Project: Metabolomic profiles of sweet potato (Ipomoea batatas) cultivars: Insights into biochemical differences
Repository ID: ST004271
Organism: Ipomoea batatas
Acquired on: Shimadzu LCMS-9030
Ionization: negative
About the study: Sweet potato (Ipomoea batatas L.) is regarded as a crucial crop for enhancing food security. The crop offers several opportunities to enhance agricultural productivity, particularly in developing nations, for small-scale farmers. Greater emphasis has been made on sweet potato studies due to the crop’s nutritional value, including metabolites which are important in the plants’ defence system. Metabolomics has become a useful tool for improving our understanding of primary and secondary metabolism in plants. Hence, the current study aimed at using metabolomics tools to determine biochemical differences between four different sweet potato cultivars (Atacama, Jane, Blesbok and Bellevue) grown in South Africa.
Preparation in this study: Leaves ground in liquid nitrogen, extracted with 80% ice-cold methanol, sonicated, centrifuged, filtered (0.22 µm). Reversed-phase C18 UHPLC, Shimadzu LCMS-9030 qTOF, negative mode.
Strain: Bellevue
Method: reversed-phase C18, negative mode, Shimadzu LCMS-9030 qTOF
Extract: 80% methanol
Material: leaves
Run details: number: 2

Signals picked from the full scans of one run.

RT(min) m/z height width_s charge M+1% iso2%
7.72 583.1345 1.0e3 2 - - -
7.72 484.5847 9.1e2 5 - - -
7.72 585.2025 1.4e3 10 - - -
7.72 582.8587 9.1e2 6 - - -
7.73 483.5068 1.4e3 2 - - -
7.73 582.0468 1.1e3 2 - - -
7.73 482.3728 1.7e3 2 - - -
7.73 582.4161 1.5e3 1 2 62 -
7.73 483.9595 1.4e3 4 - - -
7.73 581.9859 1.2e3 2 - - -
7.73 581.5586 1.2e3 4 - - -
7.73 583.0592 1.1e3 3 3 60 -
7.73 483.7541 1.0e3 6 - - -
7.73 582.7982 9.8e2 4 - - -
7.73 582.5252 1.6e3 1 - - -
7.73 583.0917 1.0e3 3 - - -
7.73 483.8164 9.6e2 1 - - -
7.73 581.5903 9.6e2 1 - - -
7.73 457.3731 9.4e2 6 - - -
7.74 649.2894 3.8e3 7 1 35 24
7.74 833.5206 2.8e3 49 - - -
7.74 581.1005 2.2e3 1 - - -
7.74 582.1561 1.4e3 2 - - -
7.74 582.5740 1.2e3 2 3 79 -
7.74 483.5968 1.4e3 2 - - -
7.75 555.4172 2.0e3 3 - - -
7.75 581.9329 1.1e3 3 - - -
7.75 582.2525 9.0e2 2 - - -
7.75 624.2607 1.5e3 3 - - -
7.75 535.3866 1.4e3 10 1 53 -
7.75 484.5342 1.1e3 2 - - -
7.75 608.2613 2.2e3 4 - - -
7.75 582.4322 1.7e3 2 2 63 -
7.75 446.3494 1.6e3 3 - - -
7.75 555.3997 1.0e3 3 - - -
7.76 483.8044 1.5e3 2 - - -
7.76 483.4875 9.9e2 6 - - -
7.76 482.3826 1.3e3 2 - - -
7.76 484.2143 1.1e3 3 - - -
7.77 615.2933 2.2e3 4 1 37 -
7.77 533.2897 1.4e3 5 - - -
7.77 619.2492 1.0e3 7 - - -
7.77 445.3626 3.0e3 7 - - -
7.77 572.2938 1.5e3 8 - - -
7.77 483.5215 1.2e3 2 - - -
7.77 483.5400 9.9e2 2 - - -
7.77 299.2595 9.0e2 4 - - -
7.78 447.3768 2.2e3 2 - - -
7.78 683.4671 1.8e3 26 - - -
7.78 481.3762 1.6e3 2 - - -
7.78 582.1282 1.2e3 3 - - -
7.78 582.7699 9.3e2 4 - - -
7.78 447.1745 9.6e2 1 - - -
7.79 379.1977 1.2e3 3 - - -
7.79 548.4310 1.1e3 1 - - -
7.79 581.9121 9.3e2 2 - - -
7.79 483.7788 1.0e3 2 - - -
7.79 550.3137 9.1e2 10 - - -
7.79 583.4265 9.1e2 6 - - -
7.79 447.5660 2.0e3 1 - - -
7.79 484.3750 1.3e3 4 - - -
7.79 447.8385 1.0e3 2 - - -
7.80 280.1775 2.3e3 2 - - -
7.80 384.1613 9.8e2 5 - - -
7.80 446.3594 9.6e2 2 - - -
7.80 647.2307 2.8e3 9 - - -
7.80 436.2559 1.8e3 8 - - -
7.80 894.5003 1.2e3 8 - - -
7.81 448.4419 2.1e3 1 - - -
7.81 337.2060 1.6e3 5 - - -
7.81 602.1804 9.5e2 5 - - -
7.81 915.4827 9.3e2 8 1 62 -
7.81 615.1662 1.3e3 8 - - -
7.81 581.1194 1.3e3 1 - - -
7.82 953.5167 3.2e3 10 1 52 -
7.82 355.1589 2.1e3 4 1 38 -
7.82 483.3942 1.8e3 1 - - -
7.82 581.4155 1.4e3 3 - - -
7.82 449.6024 1.3e3 2 - - -
7.82 548.0687 1.0e3 1 - - -
7.82 374.1329 2.2e3 4 1 37 37
7.82 582.1835 2.0e3 2 - - -
7.82 505.2112 1.8e3 8 - - -
7.82 648.2332 1.3e3 7 - - -
7.82 450.5393 1.1e3 14 - - -
7.82 594.3969 1.1e3 3 - - -
7.82 931.5338 2.0e3 11 - - -
7.82 587.1708 1.3e3 9 - - -
7.82 517.2463 1.3e3 28 - - -
7.82 985.4830 1.3e3 21 - - -
7.82 445.5084 1.1e3 1 - - -
7.82 547.8598 9.4e2 2 - - -
7.83 447.1525 2.6e3 3 - - -
7.83 449.5965 2.3e3 2 - - -
7.83 530.1754 3.5e3 22 1 43 -
7.83 567.1549 3.0e3 21 - - -
7.83 601.1861 1.7e3 14 - - -
7.83 582.4186 1.2e3 4 - - -
7.84 447.4764 3.6e3 10 - - -
7.84 550.1829 2.3e3 20 - - -
7.84 547.4259 2.0e3 3 - - -
7.84 564.1611 1.1e3 1 - - -
7.84 447.0629 1.6e3 2 - - -
7.84 445.5240 1.2e3 2 - - -
7.84 582.2334 9.5e2 2 - - -
7.84 447.1810 2.9e3 2 - - -
7.84 445.3396 2.4e3 2 - - -
7.84 449.3916 1.5e3 6 - - -
7.85 995.5667 2.5e3 8 1 55 -
7.85 449.5436 1.7e3 9 - - -
7.85 979.4405 1.4e3 9 1 43 -
7.85 581.4309 3.2e3 1 - - -
7.85 445.3254 1.3e3 5 - - -
7.85 582.1485 1.3e3 5 - - -
7.85 932.5376 1.1e3 11 - - -
7.85 445.4599 1.9e3 3 - - -
7.85 446.9466 1.0e3 1 - - -
7.85 446.5149 9.1e2 2 - - -
7.86 447.6200 3.7e3 8 - - -
7.86 449.7442 2.2e3 3 - - -
7.86 446.1970 9.9e2 3 - - -
7.86 883.5128 1.6e3 8 - - -
7.86 450.0356 1.3e3 20 - - -
7.86 857.4973 1.2e3 8 1 48 -
7.87 450.1035 1.7e3 18 - - -
7.87 445.3654 1.5e3 2 - - -
7.87 445.4667 1.1e3 2 - - -
7.87 898.5226 2.1e3 10 - - -
7.87 563.1729 1.4e3 13 - - -
7.87 896.6627 1.3e3 6 - - -
7.87 546.2340 1.3e3 13 - - -
7.87 448.9390 1.6e3 16 - - -
7.88 449.5173 1.7e3 19 - - -
7.88 449.8309 1.1e3 21 - - -
7.88 448.5906 4.0e3 20 2 70 -
7.88 421.3596 3.0e3 15 - - -
7.88 421.7336 1.0e3 4 - - -
7.88 446.8817 1.0e3 2 - - -
7.88 421.4379 9.1e2 3 - - -
7.89 448.8567 3.2e3 20 1 40 -
7.89 483.3942 2.7e3 4 - - -
7.89 896.6811 2.2e3 1 - - -
7.89 445.5094 1.6e3 3 2 38 -
7.89 421.3342 1.4e3 9 - - -
7.89 444.2281 1.1e3 3 - - -
7.89 919.5020 3.4e3 12 - - -
7.89 448.5657 3.2e3 20 - - -
7.89 447.6519 2.7e3 5 - - -
7.89 449.5668 1.8e3 11 - - -
7.89 695.3220 1.5e3 9 - - -
7.89 449.4571 1.1e3 14 - - -
7.89 581.4239 2.0e3 3 - - -
7.89 422.3635 1.2e3 3 - - -
7.89 445.7065 9.8e2 2 - - -
7.89 421.8871 9.4e2 2 - - -
7.90 447.9437 3.5e3 19 - - -
7.90 449.5994 2.7e3 7 - - -
7.90 449.6908 2.3e3 19 - - -
7.90 449.4885 1.2e3 16 - - -
7.90 445.0669 1.2e3 2 - - -
7.90 445.1597 1.0e3 2 - - -
7.90 450.5647 1.0e3 21 - - -
7.90 449.7149 1.8e3 20 2 46 -
7.90 578.2197 1.5e3 12 - - -
7.90 548.4129 1.0e3 2 - - -
7.90 445.3827 1.0e3 3 - - -
7.90 447.6389 2.7e3 3 - - -
7.90 422.3578 1.7e3 2 - - -
7.90 445.6515 1.3e3 2 - - -
7.90 447.0478 9.9e2 5 - - -
7.90 450.6437 9.6e2 20 - - -
7.91 421.3596 3.0e3 15 - - -
7.91 448.9914 2.1e3 17 - - -
7.91 445.3530 1.8e3 2 - - -
7.91 450.0688 1.6e3 20 - - -
7.91 445.5626 1.5e3 2 - - -
7.91 449.3683 1.5e3 3 - - -
7.91 450.5169 1.4e3 1 - - -
7.91 421.5941 1.2e3 2 - - -
7.91 445.9783 9.0e2 2 - - -
7.91 449.0555 2.3e3 20 - - -
7.91 449.1939 2.2e3 20 - - -
7.91 978.4360 1.9e3 13 - - -
7.92 449.6615 2.7e3 20 1 31 -
7.92 448.4682 1.8e3 18 - - -
7.92 450.0044 1.2e3 19 - - -
7.92 447.0219 1.2e3 2 - - -
7.92 449.9050 9.5e2 9 - - -
7.92 445.9603 9.4e2 3 - - -
7.92 449.7462 2.3e3 3 - - -
7.92 448.9631 2.0e3 8 - - -
7.92 895.6975 2.0e3 3 - - -
7.92 445.6011 1.4e3 2 - - -
7.92 421.7860 1.1e3 5 - - -
7.92 451.0537 9.3e2 20 2 80 -
7.92 449.6310 2.5e3 18 2 76 -
7.92 445.4412 1.7e3 1 - - -
7.92 445.5266 1.4e3 2 - - -
7.92 445.1480 1.3e3 5 - - -
7.92 446.1154 1.0e3 3 - - -
